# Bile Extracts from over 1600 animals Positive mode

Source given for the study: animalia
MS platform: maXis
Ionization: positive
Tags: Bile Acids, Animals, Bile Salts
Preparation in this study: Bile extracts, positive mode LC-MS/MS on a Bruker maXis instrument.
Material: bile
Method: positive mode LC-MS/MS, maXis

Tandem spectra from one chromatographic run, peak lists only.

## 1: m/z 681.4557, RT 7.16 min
184.072:52; 185.074:4; 221.114:9; 331.228:2; 349.214:5; 351.250:4; 353.265:40; 354.268:6; 355.228:6; 365.268:5; 681.454:100

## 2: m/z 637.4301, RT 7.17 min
109.100:1; 155.109:1; 184.075:5; 198.081:2; 199.092:2; 203.049:1; 265.017:1; 283.006:3; 307.216:1; 331.225:20; 332.220:3; 353.271:1; 355.223:1; 355.317:2; 365.265:1; 457.267:2; 635.385:2; 637.428:100

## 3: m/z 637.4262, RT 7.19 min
184.075:3; 199.076:2; 331.224:40; 332.227:6; 333.240:3; 341.305:2; 353.260:2; 355.228:2; 495.360:2; 495.402:4; 634.468:3; 635.392:2; 635.425:2; 637.427:100

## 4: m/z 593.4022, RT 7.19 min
123.115:1; 127.038:1; 154.088:3; 165.087:1; 171.063:1; 184.077:5; 231.245:1; 287.145:1; 295.166:1; 341.301:2; 361.170:1; 363.213:1; 465.238:3; 509.271:2; 590.405:2; 591.336:1; 591.403:1; 593.403:100

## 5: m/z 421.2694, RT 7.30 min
98.983:51; 104.103:6; 105.067:5; 109.104:6; 123.112:7; 126.996:5; 140.123:6; 146.978:4; 155.010:100; 160.092:5; 184.070:34; 199.111:5; 269.234:5; 309.137:5; 321.139:5; 418.270:6; 419.212:6; 419.275:36

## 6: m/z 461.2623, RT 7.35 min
105.057:6; 120.962:12; 127.041:8; 140.996:21; 176.989:7; 184.070:36; 195.005:78; 341.241:7; 341.302:100; 342.303:22; 381.280:17; 382.293:6; 383.215:7; 443.256:7; 444.266:6; 458.355:9; 459.259:12; 461.265:89

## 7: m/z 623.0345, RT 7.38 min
125.995:6; 184.073:8; 269.941:6; 289.944:6; 331.960:10; 341.300:6; 351.956:7; 393.971:22; 413.982:17; 415.973:15; 455.986:18; 457.987:6; 475.994:22; 477.993:34; 540.007:100; 541.005:10; 558.019:21; 623.035:97

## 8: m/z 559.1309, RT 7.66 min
121.104:3; 121.996:2; 134.994:3; 149.007:2; 158.961:2; 159.071:3; 182.134:3; 184.069:12; 223.130:2; 224.039:3; 240.066:2; 245.132:3; 257.081:3; 301.043:2; 357.072:2; 378.294:2; 433.260:2; 559.132:100

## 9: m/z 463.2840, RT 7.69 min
95.088:12; 137.062:7; 159.078:85; 160.019:7; 175.069:12; 184.062:11; 207.043:42; 218.123:9; 337.156:7; 341.304:13; 403.354:7; 414.307:9; 415.316:57; 416.323:25; 445.261:8; 446.357:7; 461.261:12; 463.289:100

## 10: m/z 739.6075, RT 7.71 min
184.071:36; 381.296:100; 382.300:28; 481.381:6

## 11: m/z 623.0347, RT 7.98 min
125.992:7; 142.940:8; 184.073:9; 331.947:11; 341.306:10; 351.961:8; 393.969:21; 413.982:21; 415.975:14; 455.984:19; 457.983:7; 475.995:20; 477.989:39; 540.007:100; 541.004:11; 558.021:37; 621.437:8; 623.033:96

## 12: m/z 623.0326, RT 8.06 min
204.973:6; 269.937:7; 290.926:8; 331.947:13; 351.963:8; 393.969:16; 413.974:15; 415.967:12; 455.983:20; 475.965:7; 475.999:22; 477.991:41; 540.007:100; 541.005:12; 557.932:7; 558.019:33; 621.447:10; 623.035:76

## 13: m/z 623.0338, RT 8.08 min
289.946:9; 329.959:7; 331.951:9; 349.964:8; 351.959:11; 393.970:18; 413.979:13; 415.968:12; 455.985:24; 457.988:6; 475.993:21; 477.991:42; 478.991:7; 540.002:100; 541.012:11; 558.018:24; 621.429:10; 623.030:83

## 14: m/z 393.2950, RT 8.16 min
95.085:4; 135.114:2; 149.025:20; 184.072:7; 281.171:15; 282.175:5; 297.218:2; 393.295:100

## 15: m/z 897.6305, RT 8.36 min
133.082:1; 184.073:5; 200.951:1; 210.083:1; 271.154:1; 282.998:1; 286.993:1; 297.058:1; 297.080:1; 305.984:2; 369.323:1; 416.312:1; 496.332:1; 644.927:1; 741.464:1; 893.618:1; 895.596:1; 897.630:100

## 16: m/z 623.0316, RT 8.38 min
274.930:6; 289.946:9; 311.951:7; 331.954:12; 351.959:10; 373.966:8; 393.966:23; 413.977:16; 415.967:16; 455.987:22; 457.984:9; 475.993:26; 477.989:37; 540.006:100; 541.008:12; 558.015:35; 620.461:9; 623.034:81

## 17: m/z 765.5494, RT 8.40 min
184.073:7; 765.548:100

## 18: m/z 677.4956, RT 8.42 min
184.073:2; 200.950:1; 338.336:1; 675.457:1; 677.496:100

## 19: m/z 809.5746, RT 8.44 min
146.982:2; 184.074:11; 185.079:1; 627.529:1; 628.538:1; 751.519:1; 807.601:1; 809.575:100

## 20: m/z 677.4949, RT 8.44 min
171.063:1; 184.075:1; 199.093:1; 675.476:1; 677.496:100

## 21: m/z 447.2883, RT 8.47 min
111.026:100; 112.027:9; 127.056:52; 128.061:7; 129.051:6; 169.069:22; 170.073:5; 191.043:10; 445.318:15; 447.288:84

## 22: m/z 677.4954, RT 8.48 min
199.092:1; 677.495:100

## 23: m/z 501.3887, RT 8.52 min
158.965:2; 184.056:1; 184.883:1; 221.057:1; 221.119:4; 222.112:1; 226.947:2; 249.106:3; 252.875:1; 289.145:1; 297.225:1; 303.130:1; 352.124:1; 375.250:6; 376.254:1; 415.267:1; 464.293:1; 501.388:100

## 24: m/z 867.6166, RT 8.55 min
146.983:10; 184.039:2; 184.072:8; 185.076:3; 226.957:4; 270.974:3; 541.547:2; 617.411:2; 617.451:3; 741.445:4; 742.429:4; 800.525:8; 801.409:2; 801.526:4; 810.601:2; 811.601:2; 864.574:2; 867.614:100

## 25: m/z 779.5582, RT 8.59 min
146.982:6; 184.073:100; 185.076:8; 779.563:55

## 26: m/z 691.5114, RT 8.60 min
184.073:28; 185.074:2; 689.445:2; 689.505:2; 691.509:100

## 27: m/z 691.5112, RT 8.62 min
184.073:22; 185.073:1; 689.430:1; 691.511:100

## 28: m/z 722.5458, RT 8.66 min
146.984:2; 154.066:2; 184.071:28; 185.081:4; 200.949:2; 209.073:3; 221.110:2; 226.924:3; 232.037:2; 266.176:3; 310.923:2; 337.275:3; 583.435:2; 664.481:2; 719.502:8; 720.418:4; 720.526:7; 722.547:100

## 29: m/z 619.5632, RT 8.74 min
269.937:6; 289.943:6; 321.276:29; 322.275:6; 331.951:14; 351.962:8; 353.958:9; 393.970:16; 413.979:15; 415.970:13; 455.989:21; 457.978:6; 475.994:23; 477.989:39; 540.008:100; 541.010:9; 558.018:35; 617.445:7

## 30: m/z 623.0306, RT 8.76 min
289.940:6; 321.269:10; 331.954:14; 351.956:6; 353.950:10; 373.957:9; 393.969:20; 411.983:7; 413.973:16; 415.976:15; 455.989:18; 457.987:9; 475.991:23; 477.989:38; 540.006:100; 541.010:13; 558.020:34; 623.031:96

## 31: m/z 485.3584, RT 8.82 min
158.967:3; 209.056:2; 216.925:2; 217.033:2; 466.235:2; 483.249:2; 483.305:2; 483.353:2; 483.402:2; 485.358:100

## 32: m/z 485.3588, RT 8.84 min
184.883:3; 255.206:2; 437.356:2; 447.337:2; 455.341:3; 465.195:2; 483.337:5; 483.384:3; 485.359:100

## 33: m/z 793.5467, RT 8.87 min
146.980:19; 184.073:100; 185.074:17; 200.952:5; 226.950:5; 469.333:7; 542.401:6; 542.483:44; 543.429:6; 543.491:15; 666.485:43; 667.423:8; 667.491:17; 668.488:6; 725.558:50; 726.558:17; 790.502:5; 791.489:5

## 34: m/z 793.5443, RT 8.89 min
146.981:12; 184.072:100; 185.076:11; 186.079:5; 542.490:41; 543.489:18; 613.459:4; 666.480:61; 667.471:18; 725.552:28; 726.571:16; 727.563:4; 737.449:4

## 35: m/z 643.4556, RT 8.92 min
159.085:7; 247.094:8; 249.112:7; 265.134:7; 283.268:6; 339.193:7; 369.198:16; 387.210:53; 388.219:12; 389.219:19; 390.222:7; 503.324:6; 625.447:21; 626.458:7; 641.397:7; 641.461:7; 641.488:9; 643.451:100

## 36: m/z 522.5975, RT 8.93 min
123.080:3; 139.031:3; 147.996:4; 182.895:3; 184.072:16; 231.088:3; 231.202:3; 248.234:7; 249.235:3; 252.830:3; 264.268:6; 268.302:3; 270.312:11; 298.349:6; 311.328:3; 380.282:3; 519.448:3; 522.596:100

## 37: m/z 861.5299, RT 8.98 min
146.983:41; 184.072:14; 216.923:10; 226.955:24; 542.490:50; 543.469:14; 620.484:10; 666.484:85; 667.483:36; 718.452:9; 725.399:10; 725.470:13; 725.562:100; 726.560:33; 802.528:19; 803.529:12; 859.477:11; 859.559:9

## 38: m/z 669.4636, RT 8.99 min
151.141:5; 159.081:5; 200.948:12; 226.926:8; 226.952:19; 237.068:5; 260.948:5; 277.164:6; 354.217:6; 387.217:10; 388.205:6; 404.901:5; 471.369:5; 532.457:6; 651.450:7; 667.449:23; 667.570:5; 669.468:100

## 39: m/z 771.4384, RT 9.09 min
146.973:8; 158.965:19; 184.074:51; 226.952:33; 227.956:9; 294.940:7; 357.252:10; 542.479:9; 571.400:8; 571.456:7; 635.460:100; 636.464:51; 637.473:11; 666.471:9; 767.501:7; 768.507:7; 769.475:9; 769.588:8

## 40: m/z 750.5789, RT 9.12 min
146.963:7; 146.979:8; 158.963:16; 184.037:9; 184.073:100; 200.947:7; 211.206:6; 216.915:9; 218.922:7; 226.952:9; 270.973:7; 325.248:7; 353.234:6; 545.454:6; 568.390:6; 746.419:6; 747.544:7; 750.579:66

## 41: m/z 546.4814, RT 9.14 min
135.088:5; 175.034:6; 184.072:10; 184.892:7; 216.922:9; 226.878:8; 363.272:6; 506.324:6; 517.392:5; 544.474:7; 546.482:100

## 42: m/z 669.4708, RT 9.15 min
159.077:25; 221.115:100; 222.123:11; 226.946:11; 247.111:10; 305.253:16; 387.214:49; 395.207:10; 397.236:16; 415.237:52; 471.268:13; 471.342:74; 472.336:17; 473.354:9; 651.461:9; 653.475:21; 654.494:11; 667.475:31

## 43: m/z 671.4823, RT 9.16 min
159.078:15; 221.113:23; 222.119:4; 305.242:6; 357.196:6; 387.214:15; 388.215:5; 397.231:12; 415.241:32; 416.248:6; 440.317:5; 471.341:28; 472.338:5; 531.370:6; 653.463:15; 654.488:7; 669.475:19; 671.486:100

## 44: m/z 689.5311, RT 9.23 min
164.921:3; 184.074:5; 249.149:2; 326.234:2; 351.207:5; 351.248:14; 352.231:5; 358.235:2; 360.246:4; 407.280:6; 408.243:2; 435.228:2; 617.436:2; 660.472:2; 686.456:11; 686.620:2; 687.512:10; 689.532:100

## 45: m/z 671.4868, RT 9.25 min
189.083:16; 219.094:9; 221.115:16; 264.126:7; 373.190:9; 387.211:44; 388.218:12; 389.230:11; 397.216:8; 397.238:9; 415.245:29; 416.240:10; 471.341:9; 629.383:9; 653.466:15; 669.472:20; 669.537:9; 671.485:100

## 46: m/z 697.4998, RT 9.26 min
123.112:7; 219.098:11; 221.110:7; 263.122:7; 311.151:9; 357.197:8; 373.182:11; 397.230:18; 415.154:9; 415.242:63; 416.247:17; 418.261:8; 558.380:7; 679.495:17; 680.496:7; 694.478:9; 695.480:10; 697.500:100

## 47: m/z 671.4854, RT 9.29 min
109.065:7; 189.088:13; 221.116:13; 263.126:20; 355.183:7; 369.206:11; 373.194:12; 387.211:40; 388.209:9; 389.223:10; 397.236:7; 415.245:29; 416.240:10; 629.377:19; 653.482:18; 654.486:7; 669.470:23; 671.479:100

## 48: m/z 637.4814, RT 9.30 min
109.064:1; 158.961:2; 222.871:2; 226.953:5; 311.298:2; 317.185:2; 351.257:2; 355.194:2; 355.256:1; 361.141:1; 361.202:19; 362.163:2; 362.197:2; 499.370:1; 634.489:2; 634.540:3; 635.464:6; 637.481:100

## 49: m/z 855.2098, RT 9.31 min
146.983:1; 184.069:1; 206.159:1; 226.946:2; 355.065:2; 356.092:2; 357.078:1; 359.036:1; 360.019:1; 611.430:1; 666.480:2; 726.570:1; 784.471:2; 785.493:2; 852.533:2; 853.572:4; 853.619:3; 855.215:100

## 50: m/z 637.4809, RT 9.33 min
135.084:3; 158.966:4; 164.923:7; 226.954:11; 283.267:11; 305.245:3; 311.295:5; 335.259:5; 355.153:3; 361.196:20; 362.199:6; 573.407:4; 600.533:4; 618.522:3; 634.507:6; 635.452:9; 635.500:10; 637.479:100

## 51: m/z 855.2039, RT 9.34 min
121.097:8; 146.983:7; 180.078:6; 184.070:7; 226.947:9; 669.496:8; 670.494:6; 726.586:6; 727.543:6; 737.341:5; 784.500:13; 785.510:10; 799.519:6; 851.613:6; 853.540:10; 853.587:8; 853.669:6; 855.214:100

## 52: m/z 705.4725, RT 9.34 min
184.025:5; 184.074:100; 185.077:5; 226.951:5; 637.481:52; 638.480:24; 639.485:5; 702.539:7; 703.517:10; 703.552:10

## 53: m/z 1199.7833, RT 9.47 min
226.956:8; 586.519:2; 725.539:2; 802.536:3; 803.546:2; 1197.790:3; 1199.777:100

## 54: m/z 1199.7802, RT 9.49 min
122.989:6; 158.964:8; 226.917:5; 226.953:20; 352.906:6; 362.922:18; 430.882:6; 430.910:7; 486.778:5; 498.809:5; 725.517:7; 725.554:12; 726.537:8; 793.530:10; 802.552:12; 810.618:6; 1197.740:7; 1199.784:100

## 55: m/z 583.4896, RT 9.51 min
135.001:10; 158.976:5; 227.064:5; 242.948:6; 264.268:7; 513.405:6; 583.488:100

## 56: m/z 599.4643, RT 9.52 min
158.963:5; 200.954:13; 226.953:5; 321.105:5; 321.168:100; 322.171:18; 599.466:10

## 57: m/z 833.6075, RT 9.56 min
158.965:16; 184.074:11; 194.985:3; 200.949:4; 216.924:9; 226.906:4; 226.948:40; 227.960:4; 236.007:5; 323.202:4; 341.316:3; 360.322:3; 375.255:3; 495.386:5; 701.516:3; 829.627:4; 831.592:4; 833.614:100

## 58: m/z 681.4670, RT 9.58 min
135.005:6; 301.210:5; 323.193:5; 325.209:5; 613.277:4; 613.477:100; 614.483:47; 615.481:10; 679.452:4; 679.500:5

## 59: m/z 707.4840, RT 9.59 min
184.073:64; 185.077:8; 200.947:5; 574.487:5; 574.525:9; 639.345:9; 639.495:100; 640.423:10; 640.503:60; 641.378:4; 641.501:13

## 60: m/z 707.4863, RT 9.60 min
184.072:26; 185.073:6; 574.518:8; 639.496:100; 640.503:45; 641.500:9

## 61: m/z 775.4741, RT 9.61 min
146.977:5; 158.967:11; 184.051:5; 184.073:8; 639.499:100; 640.503:33; 641.489:10; 773.546:4

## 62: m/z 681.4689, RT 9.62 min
135.004:9; 147.120:5; 158.968:5; 226.951:5; 301.208:4; 357.231:4; 369.194:4; 410.860:4; 613.331:7; 613.397:10; 613.477:100; 614.474:29; 615.412:4; 615.497:8; 678.572:6; 679.555:6

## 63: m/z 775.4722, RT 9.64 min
158.966:13; 184.073:23; 200.953:5; 226.951:9; 571.470:5; 593.459:6; 639.343:7; 639.495:100; 640.500:57; 641.509:11; 771.567:5; 772.493:7; 772.592:5; 773.470:4; 773.634:5

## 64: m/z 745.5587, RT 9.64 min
135.000:3; 164.008:3; 184.074:14; 200.951:20; 226.958:7; 270.977:6; 336.936:3; 562.492:3; 573.476:3; 574.524:5; 613.487:26; 614.453:4; 741.573:5; 742.609:3; 742.664:3; 743.543:8; 743.581:7; 745.560:100

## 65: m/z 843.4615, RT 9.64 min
119.090:4; 135.003:7; 158.963:90; 184.075:9; 200.957:9; 218.924:4; 226.878:5; 226.950:100; 349.298:4; 359.230:4; 369.892:4; 574.515:8; 620.474:5; 639.456:11; 639.496:19; 640.515:7; 778.600:16; 778.673:4

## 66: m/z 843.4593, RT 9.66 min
158.964:80; 226.951:100; 227.925:5; 299.135:4; 336.927:6; 639.501:19; 640.462:5; 776.489:4; 778.627:6; 841.625:4

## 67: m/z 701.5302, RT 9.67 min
158.963:7; 184.072:100; 185.077:6; 226.950:16; 699.518:5; 699.565:5; 701.533:45

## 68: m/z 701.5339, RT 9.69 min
158.966:4; 184.073:100; 185.079:4; 226.951:25; 701.530:39

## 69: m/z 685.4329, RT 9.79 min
685.176:1; 685.433:100

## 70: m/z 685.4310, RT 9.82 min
685.432:100

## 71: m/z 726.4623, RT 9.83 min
685.432:100; 686.435:46; 687.438:11

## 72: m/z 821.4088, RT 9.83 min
158.962:9; 226.948:13; 685.290:7; 685.434:100; 686.336:5; 686.432:44; 687.451:12

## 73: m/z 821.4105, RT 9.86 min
154.149:4; 158.014:5; 158.965:23; 159.971:6; 184.071:9; 226.953:39; 615.482:11; 616.496:7; 641.503:5; 685.233:5; 685.325:15; 685.438:100; 686.325:10; 686.435:54; 687.451:10; 703.432:4; 818.600:5; 819.635:4

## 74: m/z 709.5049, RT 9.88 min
200.945:5; 226.955:5; 495.260:40; 496.259:17; 551.328:29; 552.332:14; 607.325:5; 607.389:31; 608.377:10; 639.485:5; 641.410:10; 641.513:100; 642.405:7; 642.516:42; 643.522:16; 663.458:17; 664.452:9; 706.550:7
